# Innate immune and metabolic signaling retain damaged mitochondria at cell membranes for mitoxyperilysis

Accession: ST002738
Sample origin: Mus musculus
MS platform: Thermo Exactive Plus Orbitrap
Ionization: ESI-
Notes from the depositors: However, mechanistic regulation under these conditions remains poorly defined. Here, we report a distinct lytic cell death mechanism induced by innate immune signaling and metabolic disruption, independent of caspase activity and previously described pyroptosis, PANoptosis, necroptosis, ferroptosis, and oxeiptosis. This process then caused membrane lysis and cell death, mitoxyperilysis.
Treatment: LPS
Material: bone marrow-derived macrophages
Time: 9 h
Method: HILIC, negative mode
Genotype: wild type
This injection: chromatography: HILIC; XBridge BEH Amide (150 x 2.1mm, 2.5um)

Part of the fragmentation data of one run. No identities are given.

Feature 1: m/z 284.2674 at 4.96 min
284.2677;1.00

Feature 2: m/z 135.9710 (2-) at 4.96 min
79.9571;0.01
80.9650;0.07
82.9608;0.01
105.9606;0.03
109.9421;0.05
135.9711;1.00

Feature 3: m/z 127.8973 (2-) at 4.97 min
65.2135;0.01
66.9732;0.01
69.4066;0.01
78.5836;0.01
93.3073;0.01
101.8872;0.01
101.9590;0.01
121.6639;0.01
123.9627;0.01
127.8974;1.00
141.3613;0.01
143.7317;0.01

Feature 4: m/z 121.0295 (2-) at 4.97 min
50.6808;0.01
57.4571;0.01
57.8126;0.01
61.6531;0.01
76.9700;0.04
93.0346;0.05
95.4495;0.01
121.0296;1.00
138.6291;0.01

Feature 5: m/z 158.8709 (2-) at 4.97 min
91.6337;0.03
114.9493;0.09
115.0766;0.03
116.9286;0.15
123.9021;1.00
158.8711;0.08

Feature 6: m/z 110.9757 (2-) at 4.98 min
59.8510;0.01
63.3074;0.01
65.9981;0.01
74.9639;0.01
75.5879;0.01
77.7945;0.01
79.9571;0.08
83.0499;0.01
91.5190;0.01
95.9344;0.01
95.9521;0.02
105.3703;0.01
110.9758;1.00

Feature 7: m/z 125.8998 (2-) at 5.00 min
71.4325;0.01
125.8999;1.00

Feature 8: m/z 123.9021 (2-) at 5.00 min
74.0976;0.01
123.9022;1.00

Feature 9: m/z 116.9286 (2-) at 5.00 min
73.0291;0.01
99.9258;0.10
116.9286;1.00

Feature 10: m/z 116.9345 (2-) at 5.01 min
99.9258;0.18
116.9344;1.00

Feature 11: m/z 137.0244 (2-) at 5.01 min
79.9571;0.07
93.0345;1.00
137.0245;0.83

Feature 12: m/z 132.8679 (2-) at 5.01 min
91.6315;0.01
91.6340;0.01
132.8680;1.00

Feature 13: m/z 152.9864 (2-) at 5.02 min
61.9878;0.02
76.9700;0.09
79.9571;0.34
96.9600;0.09
120.9602;1.00
152.9865;0.78

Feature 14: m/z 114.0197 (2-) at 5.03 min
86.0245;0.01
114.0197;1.00

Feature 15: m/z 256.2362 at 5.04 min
256.2364;1.00

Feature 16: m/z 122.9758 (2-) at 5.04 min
64.9698;0.03
79.9571;0.54
94.9808;0.49
121.0296;0.03
122.9759;1.00

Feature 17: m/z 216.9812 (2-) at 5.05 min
79.9571;0.03
93.0345;0.14
96.9601;0.07
116.9346;0.04
131.0350;0.17
137.0245;1.00
216.9813;0.15

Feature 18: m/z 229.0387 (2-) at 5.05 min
55.4343;0.01
58.4849;0.01
61.3904;0.01
63.1736;0.01
71.9751;0.01
74.1609;0.01
75.1255;0.01
79.3966;0.01
79.9570;0.01
82.6985;0.01
83.3214;0.01
85.3753;0.01
88.6081;0.01
89.1670;0.01
91.6334;0.02
96.9601;0.35
100.7538;0.01
104.5850;0.01
107.7964;0.01
109.6672;0.01
111.8346;0.01
122.7743;0.01
122.9757;0.02
124.5185;0.01
148.5275;0.01
173.0692;0.01
184.2576;0.01
229.0388;1.00

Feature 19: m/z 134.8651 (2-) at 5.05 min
89.4363;0.01
91.6533;0.01
94.3148;0.01
98.7129;0.01
101.7338;0.01
108.4658;0.01
120.7862;0.01
134.8655;1.00

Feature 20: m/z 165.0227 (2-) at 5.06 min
51.6909;0.01
52.2119;0.01
55.1217;0.01
55.7810;0.01
56.2328;0.01
63.9619;0.01
70.2291;0.01
71.3508;0.01
78.9856;0.20
79.9571;0.25
80.8046;0.01
80.9649;0.07
91.6336;0.01
93.0344;0.07
94.9808;0.28
112.4079;0.01
118.1302;0.01
121.0296;0.08
121.0660;0.26
123.7321;0.01
127.8974;0.07
136.4900;0.01
145.5858;0.01
149.0098;0.11
162.0357;0.01
165.0229;1.00

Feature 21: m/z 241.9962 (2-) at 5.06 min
65.9938;0.05
69.8012;0.04
70.1231;0.05
72.2306;0.04
75.2380;0.04
76.6725;0.05
79.9571;0.39
91.6326;0.24
91.6352;0.06
95.5729;0.04
106.0226;0.06
120.5433;0.06
124.6423;0.05
155.9886;0.08
156.0823;0.05
158.5556;0.06
180.1106;0.06
197.9869;0.21
203.9653;0.45
206.2787;0.06
208.0078;0.09
218.9764;1.00
236.0143;0.06
237.0222;0.26
241.9967;0.13
252.0208;0.62
266.5601;0.06
382.6465;0.06

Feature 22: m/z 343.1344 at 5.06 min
61.0275;0.46
111.1297;0.50
113.0608;1.00
114.8799;0.41
119.9285;0.67
173.0467;0.55
198.7828;0.46
226.9257;0.53
246.9425;0.51
279.8428;0.53

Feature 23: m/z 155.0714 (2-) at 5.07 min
51.5602;0.05
51.8914;0.05
53.9791;0.06
56.3680;0.05
57.7769;0.04
59.0132;0.05
66.3940;0.05
70.4875;0.05
71.7461;0.05
79.5659;0.06
80.0207;0.06
88.6431;0.05
95.0504;0.51
96.9601;0.29
111.0452;0.09
111.4096;0.06
113.0609;0.83
122.9561;0.11
137.0610;0.33
139.1672;0.06
140.0231;0.11
148.0630;0.07
155.0716;1.00
168.8831;0.06

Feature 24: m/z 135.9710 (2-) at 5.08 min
80.9650;0.07
105.9606;0.03
109.9421;0.04
135.9711;1.00

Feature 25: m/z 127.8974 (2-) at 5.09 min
51.7647;0.01
56.3897;0.01
59.5079;0.01
61.7641;0.01
63.1895;0.01
73.9500;0.01
77.1439;0.01
81.1063;0.01
87.4846;0.01
93.2010;0.01
96.7332;0.01
101.2065;0.01
111.6648;0.01
112.2741;0.01
113.6792;0.01
127.8974;1.00
133.4741;0.01

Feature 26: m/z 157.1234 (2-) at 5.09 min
59.4213;0.01
68.6436;0.01
69.6180;0.01
74.4742;0.01
79.9569;0.01
80.0542;0.01
91.6322;0.02
112.9226;0.02
116.6720;0.02
142.1898;0.02
157.1235;1.00
170.3180;0.02

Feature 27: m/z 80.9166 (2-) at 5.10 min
80.9166;1.00
80.9649;0.02

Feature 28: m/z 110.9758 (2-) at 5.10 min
56.4496;0.01
60.8984;0.01
63.5204;0.01
74.9640;0.01
75.5133;0.01
75.6248;0.01
79.9571;0.10
80.9650;0.01
95.9344;0.01
95.9522;0.02
99.2986;0.01
108.6145;0.01
110.9758;1.00

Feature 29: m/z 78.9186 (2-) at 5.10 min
63.9620;0.01
78.9186;1.00

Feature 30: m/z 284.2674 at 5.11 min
88.0339;0.01
91.8727;0.01
94.8630;0.01
107.9937;0.01
127.8642;0.01
141.9155;0.01
142.0914;0.01
229.8864;0.02
252.8529;0.02
284.2677;1.00

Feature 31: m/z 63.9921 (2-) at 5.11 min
63.9620;0.01
63.9921;1.00

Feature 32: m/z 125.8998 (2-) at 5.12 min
125.8999;1.00
125.9289;0.09

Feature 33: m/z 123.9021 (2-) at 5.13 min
123.9021;1.00
123.9794;0.01

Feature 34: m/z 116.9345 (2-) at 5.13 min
99.9258;0.09
116.9345;1.00

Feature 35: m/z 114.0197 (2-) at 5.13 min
59.5641;0.01
65.1286;0.01
73.7740;0.01
79.1091;0.01
80.4473;0.01
80.7933;0.01
83.3484;0.01
84.1633;0.01
85.3264;0.01
85.6297;0.01
90.6863;0.01
91.6329;0.01
92.2151;0.01
99.1553;0.01
99.8064;0.01
103.0008;0.01
109.1576;0.01
114.0197;1.00
117.8110;0.01
124.9760;0.01
128.4278;0.01

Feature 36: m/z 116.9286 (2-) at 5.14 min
85.3290;0.01
91.6321;0.01
99.9259;0.11
116.9286;1.00

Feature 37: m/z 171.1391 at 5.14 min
80.9166;0.01
171.1392;1.00

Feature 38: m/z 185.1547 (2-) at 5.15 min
96.9600;0.04
123.9020;0.02
185.1549;1.00

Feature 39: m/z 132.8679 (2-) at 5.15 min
51.4895;0.02
53.1456;0.01
58.8874;0.01
59.3565;0.01
60.2167;0.01
66.8381;0.02
69.5826;0.02
74.5048;0.02
75.1602;0.02
85.3440;0.01
91.6892;0.01
94.9993;0.02
98.0163;0.02
104.1890;0.01
113.0362;0.02
115.4185;0.02
132.8680;1.00
149.4476;0.02

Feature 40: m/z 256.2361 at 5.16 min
61.9878;0.01
79.9569;0.01
114.9362;0.04
119.9963;0.01
125.8874;0.01
151.0088;0.01
176.8174;0.03
202.0753;0.01
235.1061;0.01
256.2364;1.00

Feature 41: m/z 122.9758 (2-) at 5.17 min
79.9571;0.54
94.9808;0.46
122.9759;1.00

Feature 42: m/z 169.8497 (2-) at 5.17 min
78.9186;0.06
80.9166;0.13
169.8497;1.00

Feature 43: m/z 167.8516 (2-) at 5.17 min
78.9186;0.19
80.9649;0.01
167.8517;1.00

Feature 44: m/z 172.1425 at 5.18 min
80.9166;0.39
172.1426;1.00

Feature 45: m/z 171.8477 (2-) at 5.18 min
80.9166;0.18
171.8479;1.00

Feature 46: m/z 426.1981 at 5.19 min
60.0917;0.03
61.9878;1.00
78.9186;0.74
79.9571;0.05
80.9166;0.48
92.0047;0.03
95.0532;0.03
124.0075;0.04
139.1349;0.04
165.9291;0.03
220.7637;0.04
221.8257;0.04
234.2704;0.03
263.0116;0.03

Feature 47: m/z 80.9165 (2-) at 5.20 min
80.9166;1.00

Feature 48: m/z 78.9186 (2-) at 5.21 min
78.9186;1.00

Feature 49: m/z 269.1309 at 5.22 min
62.9636;1.00
72.9927;0.07
269.1311;0.39

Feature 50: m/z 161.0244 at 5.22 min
117.0347;0.26
161.0246;1.00

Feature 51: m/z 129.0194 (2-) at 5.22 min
85.0293;1.00
129.0194;0.10
